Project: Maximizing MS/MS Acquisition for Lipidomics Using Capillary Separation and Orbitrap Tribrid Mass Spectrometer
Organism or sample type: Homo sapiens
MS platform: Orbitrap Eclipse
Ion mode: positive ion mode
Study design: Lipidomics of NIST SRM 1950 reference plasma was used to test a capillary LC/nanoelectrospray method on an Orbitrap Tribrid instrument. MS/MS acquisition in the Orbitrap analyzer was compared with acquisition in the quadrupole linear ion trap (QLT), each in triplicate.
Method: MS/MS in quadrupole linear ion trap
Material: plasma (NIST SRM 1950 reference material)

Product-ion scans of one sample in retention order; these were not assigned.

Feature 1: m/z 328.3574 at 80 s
239.056 100
234.192 5
225.130 32
221.118 50
220.804 7
95.000 5
91.046 8
72.995 9
68.949 5
57.076 8

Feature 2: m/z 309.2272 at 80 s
239.048 100
226.967 5
225.052 41
221.095 79
97.090 3
91.058 24
73.042 13
71.003 3
68.927 3
57.009 6

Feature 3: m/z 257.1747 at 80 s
142.085 23
136.001 76
122.124 18
109.026 30
108.045 100
97.112 19
84.906 21
70.966 28
68.996 16
56.930 49

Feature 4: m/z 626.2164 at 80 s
301.196 36
297.152 53
295.148 44
240.841 38
240.016 36
238.951 100
227.007 38
225.048 76
223.092 42
221.075 70

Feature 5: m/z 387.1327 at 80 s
300.992 28
241.099 44
239.024 24
227.019 100
226.054 28
225.047 61
223.103 32
167.077 30
148.952 40
73.027 24

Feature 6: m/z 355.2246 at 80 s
339.044 2
302.784 2
284.975 100
268.983 19
210.992 3
198.990 2
91.062 61
74.986 3
73.080 65
70.929 3

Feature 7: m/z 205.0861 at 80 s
188.146 38
159.998 51
149.928 100
149.076 31
135.132 33
124.034 38
119.969 36
100.007 97
86.121 57
54.928 49

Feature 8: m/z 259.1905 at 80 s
215.044 100
212.950 65
175.126 52
167.049 35
159.000 97
142.182 37
129.075 63
111.143 70
100.996 36
99.009 47

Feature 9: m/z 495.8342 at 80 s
478.890 100
478.513 87
469.271 61
440.897 61
375.036 44
314.922 39
312.164 49
227.076 42
214.979 41
161.105 54

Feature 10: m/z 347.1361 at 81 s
291.031 39
287.287 41
270.831 17
223.927 100
205.963 17
151.023 18
109.113 18
108.141 32
99.062 24
86.977 17

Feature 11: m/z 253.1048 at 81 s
197.093 69
179.084 43
140.996 67
135.087 23
122.894 27
98.943 100
95.065 43
81.000 25
69.025 35
56.979 74

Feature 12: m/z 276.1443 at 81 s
222.123 10
221.822 10
216.179 8
213.136 8
203.885 25
159.126 8
148.940 11
105.069 11
99.058 100
95.116 11
